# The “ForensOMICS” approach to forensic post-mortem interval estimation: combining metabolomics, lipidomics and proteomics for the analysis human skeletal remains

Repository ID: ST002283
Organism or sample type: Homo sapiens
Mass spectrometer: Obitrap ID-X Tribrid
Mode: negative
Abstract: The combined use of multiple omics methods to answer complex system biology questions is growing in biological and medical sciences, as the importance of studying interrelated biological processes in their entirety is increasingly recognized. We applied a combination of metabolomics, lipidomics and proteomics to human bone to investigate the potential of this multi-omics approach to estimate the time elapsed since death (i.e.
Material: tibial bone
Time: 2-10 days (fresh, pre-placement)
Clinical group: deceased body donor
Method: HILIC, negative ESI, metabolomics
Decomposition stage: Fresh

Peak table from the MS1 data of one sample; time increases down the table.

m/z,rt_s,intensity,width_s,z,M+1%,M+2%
406.344,154,8.7e4,5,1,31,40
484.360,154,6.4e4,6,-,-,-
433.363,154,4.7e4,5,-,-,-
558.303,154,4.0e4,4,-,-,-
530.349,154,3.8e4,7,-,-,-
379.156,155,8.6e4,7,1,39,-
650.607,155,8.6e4,4,1,47,-
684.474,155,7.8e4,12,-,-,-
894.635,155,5.6e4,11,-,-,-
547.339,155,4.5e4,6,-,-,-
748.646,155,4.4e4,4,-,-,-
644.327,155,3.2e4,8,-,-,-
611.505,155,1.2e5,6,1,41,-
559.471,155,7.5e4,3,1,51,-
735.502,155,6.9e4,19,-,-,-
712.505,155,5.8e4,12,-,-,-
725.591,155,5.4e4,6,1,65,-
551.393,155,5.3e4,10,-,-,-
623.414,155,5.3e4,10,1,48,-
611.414,155,4.2e4,10,-,-,-
535.339,155,3.2e4,5,-,-,-
726.482,156,9.3e4,16,-,-,-
372.274,156,7.3e4,5,-,-,-
677.461,156,6.5e4,8,1,61,-
594.336,156,6.1e4,6,-,-,-
769.543,156,4.8e4,15,-,-,-
562.357,156,4.6e4,6,-,-,-
557.367,156,3.4e4,9,-,-,-
504.269,157,3.1e4,5,-,-,-
593.365,157,1.6e5,6,1,27,-
627.445,157,1.1e5,5,1,36,-
353.182,157,6.5e4,5,-,-,-
710.428,157,4.4e4,6,-,-,-
578.380,157,4.2e4,7,1,43,-
795.614,157,3.4e4,4,-,-,-
661.352,158,5.0e4,7,-,-,-
561.354,158,4.6e4,8,-,-,-
462.297,158,1.4e5,6,1,22,-
419.351,158,5.0e4,5,-,-,-
831.560,158,4.9e4,11,-,-,-
386.289,158,4.2e4,5,-,-,-
981.683,158,4.2e4,6,1,30,-
588.373,158,4.2e4,7,-,-,-
662.324,158,3.5e4,5,-,-,-
733.487,158,3.2e4,11,-,-,-
471.331,159,1.2e5,6,1,29,-
620.352,161,5.1e4,5,-,-,-
823.464,161,3.6e4,5,-,-,-
783.560,161,8.5e4,6,1,52,-
488.321,161,3.2e4,28,-,-,-
741.512,161,3.1e4,5,-,-,-
625.429,162,9.6e4,8,1,46,-
772.374,162,7.2e4,10,-,-,-
731.155,162,3.3e4,6,1,70,74
539.393,163,4.8e4,8,1,37,-
697.487,164,1.6e5,8,1,53,-
491.248,164,3.7e4,7,-,-,-
412.121,165,5.7e4,12,1,28,-
730.327,165,5.4e4,9,1,64,-
773.376,165,4.0e4,11,-,-,-
374.326,165,3.5e4,5,-,-,-
880.619,166,4.5e4,11,-,-,-
521.081,166,6.1e4,5,1,47,-
530.369,167,7.6e4,43,-,-,-
403.322,167,6.9e4,5,-,-,-
699.499,167,4.9e4,10,-,-,-
799.465,167,3.3e4,4,-,-,-
620.323,167,6.4e4,6,-,-,-
369.084,167,5.6e4,65,-,-,-
766.304,167,4.6e4,6,-,-,-
875.528,167,4.4e4,4,-,-,-
367.085,167,3.6e4,57,-,-,-
626.318,167,3.5e4,7,-,-,-
773.448,167,3.5e4,4,-,-,-
871.592,167,3.2e4,10,-,-,-
558.330,168,8.3e4,6,-,-,-
708.472,168,6.5e4,13,-,-,-
908.296,168,6.5e4,6,-,-,-
698.317,168,5.9e4,5,1,40,-
808.562,168,4.7e4,29,-,-,-
873.606,168,4.3e4,10,-,-,-
976.282,168,3.8e4,5,-,-,-
406.305,168,3.4e4,13,-,-,-
993.591,168,3.4e4,3,-,-,-
451.308,168,1.2e5,16,-,-,-
795.560,168,1.0e5,9,1,55,-
649.442,168,8.7e4,6,-,-,-
570.338,168,7.7e4,10,1,47,63
482.331,168,7.4e4,9,-,-,-
553.409,168,7.4e4,6,-,-,-
469.127,168,7.2e4,12,-,-,-
1091.721,168,7.0e4,5,1,49,-
599.377,168,6.6e4,6,-,-,-
688.311,168,6.5e4,5,-,-,-
710.291,168,6.5e4,6,-,-,-
383.290,168,6.2e4,5,-,-,-
834.291,168,6.1e4,5,-,-,-
721.487,168,6.0e4,11,-,-,-
453.357,168,5.9e4,5,-,-,-
848.593,168,5.8e4,34,-,-,-
